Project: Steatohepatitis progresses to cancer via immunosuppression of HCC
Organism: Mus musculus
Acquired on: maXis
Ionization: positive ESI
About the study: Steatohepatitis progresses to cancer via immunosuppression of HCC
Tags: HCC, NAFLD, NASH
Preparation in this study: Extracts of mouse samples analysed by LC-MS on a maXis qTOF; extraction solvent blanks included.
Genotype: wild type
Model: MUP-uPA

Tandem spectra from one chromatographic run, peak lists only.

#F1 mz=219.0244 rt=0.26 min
98.9764:15 130.0527:12 158.9909:11 177.0054:16 191.0360:21 195.0144:12 204.1330:13 209.0451:20 210.0634:11 219.0259:100

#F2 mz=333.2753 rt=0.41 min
81.0712:11 117.0688:9 155.0152:10 163.0455:9 191.1485:10 264.1037:9 319.0192:10 331.1557:10 331.2577:66 333.2734:100

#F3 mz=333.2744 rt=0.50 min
119.0837:8 126.0327:9 147.1141:12 167.9900:10 179.9848:9 187.0407:8 305.8812:11 331.2263:10 331.2599:100 333.2719:85

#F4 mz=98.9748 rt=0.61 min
82.9987:20 98.9751:100

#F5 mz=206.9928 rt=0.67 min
131.0044:12 132.9584:13 143.8815:17 145.9633:11 150.9707:19 158.9684:32 161.0116:18 164.9868:38 184.9969:14 206.9935:100

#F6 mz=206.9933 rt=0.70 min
98.9759:9 118.9461:11 146.0230:10 146.9938:9 150.9681:12 182.9993:11 188.0330:12 196.0173:9 203.1430:9 206.9943:100

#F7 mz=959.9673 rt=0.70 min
194.9776:13 378.4449:13 456.9689:14 599.9479:13 708.2902:13 722.7943:15 791.4946:14 922.0140:39 957.9886:15 959.9773:100

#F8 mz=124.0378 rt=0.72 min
79.0376:13 84.0428:10 110.9953:7 124.0402:100

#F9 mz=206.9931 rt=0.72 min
118.9392:11 125.9857:11 133.9597:11 149.0055:12 164.9825:27 167.0211:10 177.9827:10 185.1083:10 185.9292:10 206.9938:100

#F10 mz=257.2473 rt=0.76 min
97.0620:14 109.1010:16 132.9579:62 142.9536:29 150.9676:19 155.9730:100 173.9828:72 191.9655:14 192.9832:16 239.1465:26

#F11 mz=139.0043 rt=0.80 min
79.0215:11 98.9767:100 116.9624:9 116.9846:39 120.9943:8 134.9864:11 139.0031:50

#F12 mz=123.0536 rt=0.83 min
123.0561:100 123.1136:8

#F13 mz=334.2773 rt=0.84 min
121.0974:47 137.0999:31 149.0913:33 157.0468:37 203.1838:31 267.8904:47 282.9010:48 309.1823:33 332.2607:58 334.2795:100

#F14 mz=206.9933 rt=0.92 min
98.9774:8 116.9893:9 142.9997:10 158.9736:9 159.9364:13 161.0375:10 178.0123:14 179.0192:11 194.9789:13 206.9951:100

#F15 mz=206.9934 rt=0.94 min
125.9853:7 130.9992:8 132.0983:13 134.0732:8 144.9521:7 146.9745:9 150.9675:24 164.9822:12 174.9799:8 206.9932:100

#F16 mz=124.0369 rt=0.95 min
100.0735:3 102.9702:8 113.9616:6 124.0383:100

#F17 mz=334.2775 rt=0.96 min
151.0473:23 172.9477:24 206.8669:23 242.9909:23 249.9083:29 301.8893:22 302.1260:22 332.0880:24 332.2590:49 334.2806:100

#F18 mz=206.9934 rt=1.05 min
115.9973:7 116.9868:8 146.9735:16 152.9371:9 161.0241:8 164.9845:26 169.9899:12 175.9774:8 196.9152:10 206.9920:100

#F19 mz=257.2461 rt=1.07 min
89.0626:19 132.9566:13 149.0172:15 150.9789:14 155.9731:100 166.9761:13 173.9839:91 195.0187:18 214.9857:18 257.2498:40

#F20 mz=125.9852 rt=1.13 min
84.9593:100 85.9436:5 101.0075:6 102.9695:3 105.1429:8 106.0059:4 107.0037:5 115.0280:9 115.9810:5 120.9711:2

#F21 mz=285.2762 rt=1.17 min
81.0725:14 123.8372:15 147.9607:14 164.9775:17 182.9383:16 198.9982:16 257.2475:63 258.2561:32 275.2571:21 285.2743:100

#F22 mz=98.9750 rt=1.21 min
90.9486:8 98.9754:100

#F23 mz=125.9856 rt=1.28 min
84.9590:100 99.0049:6 102.9712:8 108.9632:9

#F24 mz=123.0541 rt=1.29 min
113.9962:12 123.0557:100

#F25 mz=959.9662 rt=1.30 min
227.9204:9 291.0900:10 410.3697:13 543.8819:12 549.9449:9 570.2557:15 677.9754:8 921.9964:20 958.0113:10 959.9590:100

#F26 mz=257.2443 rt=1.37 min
98.9761:17 126.0322:25 132.9573:28 150.9678:35 155.9741:89 173.9818:100 191.9956:20 215.9937:31 223.0462:22 257.2447:17

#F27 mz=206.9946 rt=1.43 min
124.0873:9 128.0684:7 132.9553:13 164.0184:11 164.9818:9 183.0201:8 188.0709:9 191.0855:9 202.1423:10 206.9933:100

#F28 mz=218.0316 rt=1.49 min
98.9732:33 116.9862:34 130.9971:22 132.9597:27 143.9973:19 158.9926:27 177.0059:45 191.9930:27 194.1401:32 195.0158:100

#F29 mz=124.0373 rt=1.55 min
115.0172:10 119.0157:14 124.0401:100

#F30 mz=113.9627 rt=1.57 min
108.9597:8 113.9630:100

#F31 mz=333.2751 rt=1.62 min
125.0716:15 132.0907:15 145.1003:17 169.1295:14 174.0833:14 186.8774:13 225.9911:17 299.1583:17 331.2642:44 333.2720:100

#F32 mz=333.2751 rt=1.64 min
137.0721:12 198.0196:11 198.9745:17 225.1275:13 264.9376:11 274.9478:13 290.9596:13 305.9945:11 331.2555:63 333.2705:100

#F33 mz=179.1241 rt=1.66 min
84.0782:20 86.0874:19 98.9744:39 116.9900:16 119.0482:91 120.9861:16 131.0003:23 132.1061:23 158.0071:16 179.1265:100

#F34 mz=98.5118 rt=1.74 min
82.0120:9 82.9957:17 86.0066:12 87.0034:100 96.0083:70

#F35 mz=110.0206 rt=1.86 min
77.9986:9 79.0206:10 86.0056:18 87.0048:100 96.0094:42 99.0126:8 99.9501:7 105.0139:17

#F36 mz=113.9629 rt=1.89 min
90.9496:14 113.9641:100

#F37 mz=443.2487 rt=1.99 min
181.1316:36 205.0922:31 214.1180:38 227.1048:100 328.1843:91 328.9908:32 329.1933:34 331.2148:32 381.2334:30 440.7922:31

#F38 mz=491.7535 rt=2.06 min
86.0951:28 104.0573:23 110.0706:27 171.0772:21 180.0599:18 258.1434:55 287.1136:25 386.2038:60 483.2568:29 491.7548:100

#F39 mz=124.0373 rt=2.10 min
80.0451:9 90.9480:10 99.9469:11 113.9639:10 115.9409:8 124.0377:100

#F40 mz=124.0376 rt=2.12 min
88.0231:13 96.0426:9 100.0215:6 115.9432:7 119.0113:8 124.0392:100

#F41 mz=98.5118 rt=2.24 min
78.0035:28 82.9943:23 87.0027:68 96.0092:100

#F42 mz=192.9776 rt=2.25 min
94.0459:11 121.0703:13 133.0855:11 133.9603:11 136.0397:11 164.9781:21 172.1092:14 182.1127:11 185.0209:10 192.9796:100

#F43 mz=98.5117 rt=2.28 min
77.9998:25 87.0043:100 94.9214:20 96.0114:47

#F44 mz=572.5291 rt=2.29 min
149.0109:30 184.0587:10 313.9987:13 315.1487:12 348.0775:14 471.1628:11 507.9897:11 526.4551:10 526.5048:100 527.0032:15

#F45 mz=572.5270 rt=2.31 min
130.0601:10 136.0394:10 173.0952:12 282.0726:11 395.4802:10 446.9742:11 524.6995:11 526.5010:100 527.0094:13 535.4459:11

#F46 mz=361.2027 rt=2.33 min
86.0959:36 120.0788:42 171.1107:24 172.1130:26 221.1251:88 232.1421:22 243.1279:23 249.1247:41 310.6748:36 361.2057:100

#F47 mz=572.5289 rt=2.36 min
186.1046:15 310.0865:13 375.4635:11 379.3669:11 383.1053:12 405.1024:12 442.4787:22 526.5080:100 526.9998:15 547.5286:12

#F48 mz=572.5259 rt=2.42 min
100.9899:14 149.0080:14 395.2605:13 455.9130:13 471.8450:13 477.3882:13 526.5054:100 527.0179:36 527.5060:21 531.5022:28

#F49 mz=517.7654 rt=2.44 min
166.0979:8 178.1298:8 230.1122:100 231.1176:12 243.0209:5 482.2021:9 483.1951:5 498.4930:9 507.4940:9 517.7668:6

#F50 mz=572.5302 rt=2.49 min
117.0729:8 157.0936:9 181.0658:12 247.0586:11 256.0511:8 330.9872:10 477.5327:10 504.7738:10 526.5056:100 562.0719:13

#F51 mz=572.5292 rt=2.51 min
149.0135:26 228.9624:13 305.6683:10 319.1827:15 526.5089:100 526.8630:11 527.0055:38 532.2226:11 547.0157:11 565.9598:14

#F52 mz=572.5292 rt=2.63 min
120.0802:16 131.0033:39 220.9584:19 380.0011:20 398.8827:18 477.1638:19 483.0901:17 510.1407:17 526.5045:100 565.9470:20

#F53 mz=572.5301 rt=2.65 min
131.0009:15 150.0504:10 247.1118:10 424.1856:12 451.9763:10 456.1698:11 511.5258:11 526.5068:100 527.0083:30 543.8358:11

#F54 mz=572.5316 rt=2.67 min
131.0061:23 297.0966:13 376.1197:13 399.1879:17 399.2456:13 460.0964:14 526.4321:14 526.5018:100 527.0112:51 529.1571:13

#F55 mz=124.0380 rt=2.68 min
78.0341:5 79.0522:4 80.0514:4 90.9480:3 95.0452:3 99.9472:6 113.9639:15 124.0376:100

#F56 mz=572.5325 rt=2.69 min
210.0254:24 233.0603:15 250.8862:15 259.1452:16 271.0865:17 300.1529:16 417.1815:16 526.5144:100 527.0059:59 528.4987:21

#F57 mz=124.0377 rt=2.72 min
80.0165:5 113.9626:14 124.0388:100

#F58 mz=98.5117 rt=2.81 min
78.0014:18 86.0009:27 87.0061:100 96.0102:86

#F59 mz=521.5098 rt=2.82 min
89.0581:54 177.1030:33 202.0870:46 246.9296:36 334.1498:33 451.4921:80 459.2891:35 499.0014:100 503.3085:61 507.5035:73

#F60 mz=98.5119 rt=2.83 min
82.9974:28 95.9892:21 96.0107:100

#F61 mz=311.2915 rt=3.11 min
81.0715:24 83.0850:40 123.1158:22 153.1278:23 181.1582:29 247.2405:27 263.2338:34 265.2494:28 266.2623:24 311.2919:100

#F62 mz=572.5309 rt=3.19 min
131.0023:25 188.0085:12 205.0017:12 209.1267:12 315.9570:15 379.0352:12 425.9403:12 526.5081:100 527.0096:35 531.4944:17

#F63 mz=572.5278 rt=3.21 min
84.0464:12 152.0050:13 173.0629:17 317.1333:14 338.2654:13 407.9553:19 526.5056:100 527.0056:40 545.9438:13 547.0198:21

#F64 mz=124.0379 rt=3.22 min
90.9478:4 113.9597:9 114.0206:8 116.0082:4 124.0377:100

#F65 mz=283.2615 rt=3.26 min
127.0056:11 135.1110:17 149.0964:22 177.0879:13 178.0989:23 183.0469:12 189.1239:15 219.1349:100 235.1319:13 251.1088:11

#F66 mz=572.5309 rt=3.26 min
149.0102:17 175.0311:20 215.1219:15 223.0525:16 260.0159:17 424.0311:20 497.9154:16 526.5089:100 527.0063:25 570.3154:15

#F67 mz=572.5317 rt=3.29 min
130.9975:19 149.0143:20 175.0427:14 268.1779:14 301.9563:15 325.0031:16 498.1187:18 526.4464:16 526.5035:100 527.0101:53

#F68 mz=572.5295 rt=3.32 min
130.9949:24 229.9184:17 243.1351:16 317.1422:15 431.6730:19 446.7518:15 520.0070:13 526.5056:100 526.9977:33 531.5080:29

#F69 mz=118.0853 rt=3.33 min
97.0193:13 118.0856:100

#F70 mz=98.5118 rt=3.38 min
86.0048:12 87.0028:100 90.9310:14 90.9479:44 96.0092:45

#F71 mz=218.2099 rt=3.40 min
85.0995:6 134.9962:7 149.0145:7 172.9661:9 177.0053:11 186.1347:9 187.0002:9 193.0044:6 195.0149:17 218.2101:100

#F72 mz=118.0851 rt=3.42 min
76.0384:5 98.0195:6 100.1114:4 105.0211:10 108.9550:4 118.0842:100

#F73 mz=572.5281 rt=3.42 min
131.0009:11 157.0351:13 223.0336:12 227.9329:11 321.9219:23 470.2827:12 493.1472:12 526.5033:100 526.9931:20 552.6810:12

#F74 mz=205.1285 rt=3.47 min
138.0632:13 140.0110:7 154.9736:8 157.9867:8 161.0455:10 162.9958:9 164.0788:7 178.1204:15 190.0346:7 205.1288:100

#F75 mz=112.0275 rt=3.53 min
84.0182:15 88.0223:8 88.9995:8 93.0193:13 93.0733:5 97.0080:6 99.0171:10 100.0091:9 109.0295:13 112.0272:100

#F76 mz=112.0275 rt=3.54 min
88.0051:7 89.0030:7 93.0197:23 98.0180:8 98.9731:9 99.0191:23 106.0151:9 107.0198:10 108.0232:8 112.0279:100

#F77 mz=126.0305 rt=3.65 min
84.9593:100 101.9485:8 102.0131:8 102.9683:22 107.0232:12 111.0236:13 114.0280:11 116.0368:11 120.9835:22 124.0420:8

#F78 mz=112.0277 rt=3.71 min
84.0149:29 88.9503:7 89.0025:11 93.0209:31 97.0027:13 98.0157:12 102.0257:12 106.0283:27 107.0186:19 112.0285:100

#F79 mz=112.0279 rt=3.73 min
75.9473:9 84.9558:7 89.0030:11 93.0224:12 97.0074:9 98.0196:8 99.0195:26 106.9555:6 112.0276:100

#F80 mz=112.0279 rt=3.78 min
83.0602:9 84.0137:17 89.0155:8 93.0203:39 98.0224:7 99.0236:12 106.0150:19 107.0270:20 109.9847:12 112.0290:100

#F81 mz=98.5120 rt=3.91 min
77.9992:33 86.0067:36 87.0053:100 97.0089:42

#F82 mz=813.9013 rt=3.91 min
120.0806:29 212.0980:71 239.1116:22 294.1044:21 325.1876:25 482.2047:56 498.2039:21 665.3525:24 805.4188:100 813.9088:51

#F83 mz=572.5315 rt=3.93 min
149.0020:13 189.0864:10 229.1465:16 232.9194:10 307.1775:12 472.4359:12 526.5047:100 527.0003:28 545.1118:17 570.7507:10

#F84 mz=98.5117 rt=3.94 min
87.0058:100 96.0059:30

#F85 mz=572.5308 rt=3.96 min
149.0103:11 251.9994:17 319.1937:15 353.0152:11 390.3444:11 501.1683:12 503.5693:12 523.5895:11 526.5073:100 527.0051:12

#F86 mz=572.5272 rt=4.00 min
131.0023:23 149.0103:21 288.1211:17 339.2068:17 490.9766:14 495.1949:14 526.5052:100 535.5148:14 567.1181:17 570.7373:17

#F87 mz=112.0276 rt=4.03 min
75.0086:12 80.0075:9 88.0252:11 90.0189:9 92.9967:10 97.0227:11 99.0199:22 103.0202:9 110.0133:8 112.0278:100

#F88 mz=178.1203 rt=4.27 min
91.0554:10 98.9771:12 109.0963:8 131.0014:22 137.0204:9 145.0268:5 149.0111:17 161.0616:6 167.0305:12 178.1210:100

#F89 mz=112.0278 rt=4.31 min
84.0166:11 88.0242:9 90.0146:11 93.0187:30 97.0097:20 97.0295:11 99.0181:30 100.0317:11 108.0251:12 112.0271:100

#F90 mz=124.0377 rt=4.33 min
83.0620:3 90.9491:4 112.0286:3 113.9622:3 124.0386:100

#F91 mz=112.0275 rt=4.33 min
84.0159:9 85.0767:6 106.0278:10 107.0137:11 109.0340:12 112.0279:100

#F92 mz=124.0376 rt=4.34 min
78.0354:4 80.0498:5 84.9562:3 96.0423:3 102.9681:3 106.0236:4 113.9419:2 122.0617:4 124.0379:100

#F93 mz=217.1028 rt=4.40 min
110.9769:14 177.0090:40 188.9865:13 192.9745:19 193.1293:28 194.1246:14 194.1388:14 202.1370:24 205.1460:13 217.1031:100

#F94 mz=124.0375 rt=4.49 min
80.0463:6 90.9508:5 99.9472:5 106.0272:5 108.0692:8 112.0289:6 114.9615:8 124.0384:100

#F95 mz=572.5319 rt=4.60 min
151.0021:15 161.0658:17 231.0204:16 355.2675:44 436.9020:15 507.5045:23 526.5034:100 527.0068:29 560.2617:16 562.7849:15

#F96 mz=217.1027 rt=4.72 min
98.9764:22 135.1159:19 149.0097:16 151.9745:17 183.1206:21 195.0441:19 198.0060:13 211.0178:12 212.1183:14 217.1018:100

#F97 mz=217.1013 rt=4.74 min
97.0633:16 153.0112:16 159.0036:11 169.9835:11 171.0465:14 173.9822:16 186.0708:14 186.1039:18 196.1231:11 217.1047:100

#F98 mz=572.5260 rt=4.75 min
271.9384:17 282.1537:17 357.9910:14 365.1029:14 373.2741:16 445.2277:16 447.0530:15 526.5032:100 534.5084:21 539.2880:18

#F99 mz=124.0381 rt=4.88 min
113.9594:12 124.0381:100

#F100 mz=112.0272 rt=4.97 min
79.0001:13 87.0027:12 93.0201:15 98.0165:16 99.0183:14 100.0315:16 100.9408:16 103.0201:11 106.0274:14 112.0270:100
